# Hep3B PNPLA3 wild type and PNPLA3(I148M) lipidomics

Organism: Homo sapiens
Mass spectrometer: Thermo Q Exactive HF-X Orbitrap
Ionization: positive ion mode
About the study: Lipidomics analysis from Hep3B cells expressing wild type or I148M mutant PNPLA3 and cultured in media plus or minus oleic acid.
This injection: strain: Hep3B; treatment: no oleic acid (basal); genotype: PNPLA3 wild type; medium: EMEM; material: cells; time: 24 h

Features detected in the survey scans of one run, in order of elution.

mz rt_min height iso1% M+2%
788.7741 14.50 7.2e5 - -
814.7190 14.50 5.8e5 - -
1568.1634 14.50 5.4e5 135 -
1337.8657 14.52 2.6e6 74 31
1359.8462 14.52 1.3e6 81 -
541.4503 14.52 4.9e5 - -
778.5745 14.53 3.1e6 47 -
1576.2247 14.53 1.9e6 110 56
789.7042 14.53 1.9e6 - -
1354.8919 14.53 1.8e6 58 44
825.6099 14.53 7.1e5 - -
826.5719 14.55 3.6e6 53 -
795.1277 14.55 2.2e6 - -
782.1822 14.55 2.1e6 - -
792.6277 14.55 2.0e6 - -
826.6310 14.55 1.9e6 - -
783.1729 14.55 1.0e6 - -
796.1441 14.55 9.3e5 - -
756.4808 14.55 7.3e5 - -
768.7925 14.55 6.5e5 - -
789.7287 14.55 6.4e5 - -
820.6215 14.55 6.2e5 - -
208.0390 14.55 5.5e5 - -
781.5557 14.55 5.0e5 - -
758.6051 14.55 4.7e5 - -
1150.7817 14.56 3.2e6 65 27
800.1076 14.56 8.2e5 - -
861.2492 14.56 8.0e5 - -
788.4803 14.56 6.7e5 - -
1598.2083 14.56 4.9e5 91 -
892.6062 14.59 2.5e6 58 -
848.6159 14.59 1.2e6 - -
849.6203 14.59 1.0e6 62 -
946.5710 14.59 8.7e5 - -
794.6231 14.59 6.8e5 - -
787.1002 14.59 5.8e5 - -
832.6539 14.61 2.8e6 - -
811.0993 14.61 9.5e5 - -
872.5669 14.61 5.8e5 65 -
878.5856 14.62 1.2e6 60 -
860.2512 14.62 7.2e5 - -
862.2486 14.62 5.4e5 - -
758.2228 14.62 5.2e5 - -
588.5517 14.64 6.2e5 - -
644.5972 14.64 5.0e5 - -
859.2503 14.67 1.1e6 - -
766.5730 14.67 7.3e5 - -
788.2157 14.67 4.8e5 - -
782.6530 14.69 2.5e6 63 17
662.5720 14.69 1.1e6 48 -
894.6179 14.69 9.2e5 60 -
764.6381 14.69 8.0e5 62 -
609.6041 14.69 6.0e5 - -
1120.7702 14.69 5.5e5 67 -
1584.1937 14.69 5.4e5 96 -
807.6347 14.71 4.9e6 41 11
804.6337 14.71 2.0e6 54 -
655.5651 14.71 1.1e6 40 -
818.5631 14.71 9.3e5 - -
1311.8513 14.74 2.0e6 68 32
1328.8776 14.74 1.5e6 60 25
795.1348 14.74 8.8e5 - -
1333.8317 14.74 7.5e5 92 -
842.6542 14.74 5.6e5 - -
693.5438 14.75 6.3e5 - -
860.6144 14.75 5.0e5 63 -
844.6065 14.77 1.5e6 61 -
667.5276 14.77 8.0e5 57 -
838.6312 14.79 5.9e6 54 -
227.0701 14.79 1.5e6 - -
1251.8286 14.79 8.0e5 86 49
641.5119 14.79 5.0e5 - -
580.5660 14.82 4.8e5 - -
602.5476 14.83 5.9e5 42 -
840.6456 14.84 3.0e6 50 -
562.5559 14.84 5.7e5 43 -
759.6727 14.84 5.4e5 50 -
988.7302 14.84 5.1e5 74 -
691.5269 14.86 4.6e6 58 -
707.4990 14.86 2.8e6 58 -
746.6590 14.86 2.2e6 26 -
341.3047 14.86 1.1e6 21 -
669.5448 14.86 6.3e5 51 -
776.6160 14.88 3.4e6 - -
781.5841 14.91 7.2e5 - -
777.6200 14.92 1.7e6 28 -
654.5792 14.92 8.8e5 38 -
614.5866 14.92 5.6e5 46 -
868.6058 14.94 1.9e6 65 21
707.6049 14.94 1.8e6 - -
1151.8131 14.94 1.5e6 69 27
1156.7693 14.94 1.4e6 66 25
1027.9125 14.94 1.2e6 81 -
725.6869 14.94 7.4e5 65 -
831.6943 14.94 5.7e5 - -
630.6179 14.94 4.7e5 43 -
693.5426 14.95 5.2e6 47 14
745.6559 14.95 4.8e6 - -
723.6013 14.95 4.0e6 50 16
729.6608 14.95 2.2e6 41 9
671.5607 14.95 1.1e6 41 -
688.5871 14.97 5.5e6 49 13
709.5169 14.97 2.0e6 44 17
760.6909 14.97 5.3e5 65 -
741.6136 15.00 6.1e5 44 -
415.3200 15.00 5.2e5 - -
796.6652 15.01 9.4e5 44 -
271.1513 15.01 8.5e5 - -
697.5770 15.01 6.4e5 58 -
818.6459 15.01 5.2e5 57 -
719.5583 15.03 3.9e6 50 12
735.5321 15.03 1.5e6 44 -
714.6027 15.05 4.2e6 50 15
821.6507 15.05 1.3e6 - -
1484.9194 15.06 2.4e6 77 37
540.4467 15.06 1.1e6 - -
828.6920 15.06 6.6e5 - -
895.6242 15.06 5.4e5 - -
840.5751 15.06 5.2e5 - -
761.6506 15.08 2.4e6 40 11
822.6360 15.08 1.9e6 51 14
1337.8667 15.08 1.6e6 74 37
804.5901 15.09 5.6e6 51 21
818.5900 15.09 3.2e6 58 22
570.4572 15.09 2.1e6 - -
1354.8935 15.09 9.1e5 77 48
275.2773 15.09 5.9e5 - -
1175.9764 15.11 9.5e5 72 39
607.4695 15.12 6.2e6 36 10
1155.0469 15.12 5.3e6 74 33
1183.0688 15.12 2.6e6 - -
1201.9923 15.12 1.1e6 81 42
680.4802 15.14 1.6e6 - -
569.5138 15.14 1.2e6 39 -
1150.7829 15.14 1.2e6 85 34
848.6152 15.14 8.6e5 51 -
1303.8215 15.14 6.8e5 98 -
653.4666 15.14 5.9e5 - -
663.4533 15.15 3.4e6 43 13
1090.7599 15.15 9.0e5 60 -
723.5096 15.15 7.6e5 60 -
214.4289 15.15 6.3e5 - -
679.6342 15.15 5.4e5 - -
776.5732 15.15 4.8e5 - -
1125.7981 15.17 2.3e6 77 30
688.5867 15.17 1.6e6 - -
1130.7527 15.17 1.6e6 73 17
604.6014 15.17 9.4e5 46 -
1184.0726 15.17 6.9e5 - -
595.5295 15.18 2.1e6 54 -
1228.0078 15.18 9.1e5 93 53
679.4816 15.18 8.6e5 - -
585.4761 15.18 4.8e5 - -
1233.0941 15.20 3.8e6 88 34
621.5451 15.20 2.3e6 40 10
367.3205 15.20 7.5e5 - -
668.5833 15.20 4.9e5 - -
802.6768 15.21 1.3e6 27 -
1254.0219 15.21 8.1e5 101 35
265.2524 15.21 7.5e5 - -
694.5977 15.21 5.0e5 - -
1264.0630 15.23 3.3e6 81 34
1259.1090 15.23 1.4e6 83 46
1258.0978 15.23 6.3e5 - -
847.6399 15.23 5.9e5 - -
1257.0945 15.23 4.9e5 - -
770.6495 15.24 1.1e6 64 19
1283.1105 15.24 8.9e5 95 -
1288.0650 15.26 3.3e6 106 47
1262.0493 15.26 2.3e6 93 -
972.7342 15.26 1.5e6 56 20
627.5341 15.26 1.4e6 39 -
287.2367 15.26 1.3e6 - -
718.5961 15.26 5.4e5 60 -
752.6386 15.26 4.7e5 - -
798.6001 15.28 4.1e6 48 -
1312.0651 15.28 2.8e6 83 44
361.2734 15.28 2.7e6 29 -
828.6474 15.28 1.4e6 61 17
668.6169 15.28 1.2e6 - -
846.6379 15.28 1.1e6 - -
269.2262 15.28 8.8e5 - -
352.2455 15.28 8.5e5 - -
902.8169 15.28 5.0e5 - -
690.5976 15.28 4.8e5 47 -
274.2738 15.29 2.8e6 - -
552.5711 15.29 1.9e6 48 -
836.6159 15.29 1.4e6 - -
730.5741 15.29 1.3e6 39 -
806.6059 15.29 1.1e6 44 -
311.2579 15.29 8.4e5 - -
890.6629 15.29 8.2e5 70 -
1206.7929 15.29 5.2e5 - -
714.6022 15.29 4.7e5 - -
824.6149 15.30 3.5e6 55 21
808.6660 15.32 6.3e5 67 -
826.6806 15.33 1.8e6 50 14
825.6859 15.33 1.4e6 - -
988.7303 15.33 5.3e5 74 -
688.5873 15.35 2.8e6 49 -
693.5429 15.35 2.7e6 49 17
709.5174 15.35 1.0e6 48 -
708.6089 15.37 9.0e5 - -
822.5998 15.38 1.4e6 60 -
1485.9511 15.38 9.6e5 87 49
1468.9250 15.40 7.0e5 87 44
749.6067 15.41 9.5e5 47 -
744.6479 15.41 6.9e5 - -
795.6358 15.44 4.7e5 - -
723.6013 15.46 4.5e6 - -
729.6600 15.46 2.7e6 - -
802.6318 15.47 5.3e6 49 14
1134.7873 15.47 3.1e6 62 31
669.5428 15.47 1.4e6 40 13
946.7188 15.47 1.3e6 62 19
664.5875 15.47 1.2e6 - -
1151.8127 15.47 6.0e5 82 -
1156.7691 15.47 5.4e5 81 -
685.5176 15.47 4.8e5 - -
1265.8456 15.49 4.2e6 75 34
664.6351 15.49 1.4e6 - -
866.6628 15.49 1.2e6 60 21
1287.8274 15.49 8.6e5 64 29
369.3513 15.49 7.7e5 - -
1282.8722 15.49 7.6e5 78 34
796.6668 15.49 6.8e5 55 -
642.5792 15.50 4.1e6 44 11
602.5869 15.50 3.6e6 44 10
620.5974 15.50 3.4e6 51 8
870.6217 15.50 9.3e5 47 -
1325.8662 15.50 6.6e5 69 28
634.6127 15.52 5.7e5 45 -
1027.9122 15.54 1.3e6 85 -
892.6521 15.54 9.4e5 54 -
578.5870 15.55 3.5e6 40 8
772.6197 15.55 9.4e5 - -
600.5698 15.55 7.5e5 51 -
605.5111 15.55 6.7e5 38 -
622.6260 15.55 5.4e5 - -
594.5817 15.57 4.6e6 43 11
643.5269 15.57 3.7e6 41 10
1005.8563 15.57 1.2e6 72 -
659.5006 15.57 1.2e6 52 -
632.5364 15.57 5.3e5 - -
576.5712 15.58 4.8e6 46 -
616.5637 15.58 4.4e6 42 9
638.5718 15.58 2.4e6 48 -
933.2698 15.58 2.3e6 90 79
724.6047 15.58 2.2e6 - -
341.3049 15.58 6.0e5 - -
603.5349 15.58 5.5e5 - -
337.2734 15.58 5.0e5 - -
647.4584 15.62 1.6e6 55 -
743.6789 15.64 5.6e5 - -
972.7337 15.66 1.6e6 68 24
874.6303 15.66 9.7e5 51 21
1054.7056 15.66 6.2e5 58 -
692.6147 15.66 5.4e5 30 -
690.6501 15.67 5.9e6 43 13
669.6288 15.67 5.4e6 53 14
686.6558 15.67 4.3e6 51 -
848.6530 15.67 2.7e6 54 -
684.5687 15.67 2.1e6 43 16
713.6657 15.67 2.1e6 34 -
1314.2002 15.67 1.4e6 82 43
742.6824 15.67 6.4e5 - -
652.6219 15.67 6.2e5 34 -
771.6374 15.67 5.0e5 - -
714.6856 15.67 4.7e5 - -
649.6603 15.69 2.1e6 47 -
822.6355 15.69 1.3e6 60 -
610.5911 15.69 6.2e5 49 -
704.6628 15.69 5.4e5 - -
792.6706 15.71 3.5e6 56 18
691.6105 15.71 9.7e5 - -
729.6913 15.71 7.3e5 - -
832.6622 15.72 4.6e6 54 15
594.5815 15.72 4.3e6 43 9
576.5711 15.72 4.1e6 46 10
730.6874 15.72 6.6e5 - -
386.3414 15.72 5.0e5 34 -
616.5635 15.74 4.2e6 44 10
638.6198 15.74 1.1e6 43 -
688.6628 15.75 6.2e5 - -
821.6496 15.77 9.1e5 - -
897.6360 15.77 6.4e5 51 -
916.6778 15.77 5.7e5 - -
748.6211 15.78 2.4e6 50 -
806.9385 15.78 7.5e5 55 -
688.5864 15.78 6.9e5 50 -
819.6920 15.78 5.8e5 57 -
836.1701 15.78 4.8e5 - -
820.5108 15.79 7.8e5 - -
693.5428 15.79 5.7e5 48 -
426.3192 15.79 5.0e5 - -
939.8477 15.81 1.4e6 70 30
903.6534 15.81 7.6e5 63 -
796.5834 15.81 6.1e5 - -
814.5958 15.81 6.1e5 - -
632.5324 15.82 6.4e5 - -
626.5717 15.84 8.2e5 41 -
647.5013 15.84 5.9e5 32 -
633.5802 15.84 5.8e5 41 -
800.6161 15.86 2.1e6 51 -
614.4835 15.86 1.9e6 - -
526.4310 15.86 1.9e6 - -
703.6542 15.86 6.4e5 - -
813.5432 15.86 4.8e5 - -
919.8793 15.86 4.7e5 60 -
848.6155 15.87 3.5e6 57 -
1122.7866 15.87 3.4e6 67 27
748.5841 15.87 2.0e6 36 14
658.5518 15.87 1.7e6 55 -
652.5873 15.87 1.3e6 39 -
774.6384 15.87 1.2e6 50 -
1262.1698 15.87 9.3e5 90 -
584.5762 15.87 7.5e5 45 -
1251.1163 15.87 6.2e5 73 -
1355.8778 15.87 6.2e5 90 -
1144.7697 15.87 5.5e5 - -
626.6067 15.87 5.0e5 - -
214.4268 15.87 5.0e5 - -
1277.1338 15.87 4.9e5 83 -
766.6551 15.89 5.4e6 51 18
664.5873 15.89 4.8e6 - -
669.5428 15.89 4.4e6 47 12
664.6352 15.89 4.2e6 - -
685.5167 15.89 1.5e6 46 19
605.5115 15.89 1.4e6 40 -
657.5432 15.89 1.3e6 - -
1225.1001 15.89 1.0e6 64 -
695.5582 15.89 1.0e6 60 -
600.5563 15.89 8.2e5 37 -
647.5608 15.89 8.0e5 - -
1289.1296 15.89 7.3e5 93 -
1139.8128 15.89 6.3e5 63 -
648.5645 15.89 5.9e5 - -
341.3049 15.89 5.5e5 - -
313.2736 15.89 5.4e5 - -
327.2892 15.89 5.3e5 - -
806.6479 15.90 5.9e6 49 15
690.6032 15.90 1.3e6 - -
631.5270 15.93 1.3e6 - -
716.6192 15.94 7.8e5 - -
721.5761 15.94 6.1e5 46 -
850.6306 15.96 6.2e6 58 22
824.6524 16.02 3.3e6 51 16
877.6416 16.03 6.1e5 59 -
781.2450 16.03 4.9e5 - -
876.6465 16.03 4.9e5 - -
794.1719 16.03 4.7e5 - -
842.6629 16.05 5.2e6 - -
921.6413 16.05 7.2e5 42 -
806.6055 16.05 6.9e5 54 -
844.6690 16.06 9.0e5 19 -
839.6999 16.08 1.9e6 57 18
851.6747 16.08 8.9e5 - -
920.6369 16.09 1.2e6 - -
707.4909 16.12 7.1e5 40 -
616.6032 16.13 5.5e6 47 11
593.5975 16.13 5.3e6 40 9
1339.8821 16.13 5.1e6 81 32
843.6661 16.13 2.8e6 - -
1356.9084 16.13 2.3e6 82 38
892.6785 16.13 2.2e6 60 -
707.6056 16.13 2.0e6 - -
678.6504 16.13 1.9e6 35 -
850.6686 16.13 1.7e6 - -
1361.8635 16.13 1.6e6 82 32
615.5797 16.13 1.2e6 - -
838.6294 16.13 1.1e6 49 -
812.6145 16.13 1.0e6 55 -
672.5680 16.13 6.7e5 51 -
787.7369 16.13 5.7e5 - -
960.7351 16.13 5.7e5 50 -
848.6446 16.15 6.0e5 - -
794.6056 16.15 5.8e5 61 -
832.6632 16.16 3.5e6 56 18
810.6845 16.18 5.9e6 54 17
1152.7974 16.18 2.7e6 61 27
792.6718 16.18 1.8e6 74 23
846.5951 16.18 9.3e5 64 -
630.6177 16.18 8.0e5 39 -
1174.7780 16.18 5.1e5 46 -
269.2261 16.18 4.7e5 - -
716.6202 16.19 6.3e5 - -
1162.8169 16.19 6.1e5 74 32
721.5767 16.19 5.9e5 47 -
690.6027 16.21 1.3e6 56 16
695.5580 16.21 1.1e6 64 -
711.5322 16.22 4.7e5 - -
669.5426 16.25 1.6e6 57 11
664.5873 16.25 1.2e6 - -
341.3048 16.25 4.7e5 - -
766.6550 16.27 9.5e5 - -
685.5171 16.27 6.1e5 - -
794.6408 16.30 5.0e5 - -
771.6095 16.31 7.8e5 - -
838.6783 16.31 4.9e5 - -
630.5792 16.33 2.6e6 44 13
